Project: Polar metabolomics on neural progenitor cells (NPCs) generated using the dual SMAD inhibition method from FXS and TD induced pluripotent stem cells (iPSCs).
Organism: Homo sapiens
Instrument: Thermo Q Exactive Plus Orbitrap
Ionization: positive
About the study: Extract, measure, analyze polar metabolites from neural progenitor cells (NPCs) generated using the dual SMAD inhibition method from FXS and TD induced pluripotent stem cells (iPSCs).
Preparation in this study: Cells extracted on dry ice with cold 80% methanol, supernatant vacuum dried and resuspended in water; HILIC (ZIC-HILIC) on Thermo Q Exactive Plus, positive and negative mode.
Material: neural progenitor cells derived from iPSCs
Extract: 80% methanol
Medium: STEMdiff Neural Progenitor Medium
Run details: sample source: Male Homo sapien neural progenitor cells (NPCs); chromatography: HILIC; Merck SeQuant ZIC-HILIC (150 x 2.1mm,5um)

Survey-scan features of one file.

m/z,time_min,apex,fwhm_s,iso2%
332.331,2.82,3.7e7,27,3
362.326,2.91,3.3e6,27,3
298.096,2.91,1.2e6,23,6
73.077,2.99,3.5e6,6,-
74.097,2.99,2.8e6,17,-
245.136,2.99,1.6e6,10,-
223.154,2.99,1.4e6,6,-
144.982,2.99,1.3e6,6,-
304.299,3.03,1.9e7,27,3
192.069,3.06,1.6e6,29,-
123.055,3.18,1.1e7,19,-
144.065,3.27,1.4e6,40,-
178.122,3.34,1.6e6,71,-
74.097,3.44,3.7e6,56,-
73.077,3.44,3.1e6,6,-
97.076,3.44,2.4e6,56,-
104.107,3.44,1.8e6,6,-
144.982,3.44,1.5e6,6,-
111.092,3.44,9.3e5,77,-
72.081,3.44,9.2e5,123,-
246.170,3.49,3.1e6,26,-
306.263,3.63,2.4e6,21,-
320.294,3.63,1.0e6,26,-
146.027,3.65,9.9e5,23,-
170.081,3.72,2.6e7,14,-
152.070,3.72,2.5e6,16,-
271.074,3.77,2.7e6,21,4
114.066,3.80,9.9e5,106,-
168.065,3.82,2.0e6,14,-
150.055,3.82,1.4e6,14,-
158.096,3.82,9.9e5,57,-
232.154,3.96,1.5e7,24,1
131.118,3.96,1.3e6,133,-
92.037,4.06,7.5e5,76,-
268.104,4.11,1.1e6,17,-
74.097,4.15,3.7e6,38,-
73.077,4.15,2.3e6,11,-
260.071,4.18,2.4e6,27,-
310.215,4.18,7.4e5,27,-
140.037,4.20,1.6e6,11,-
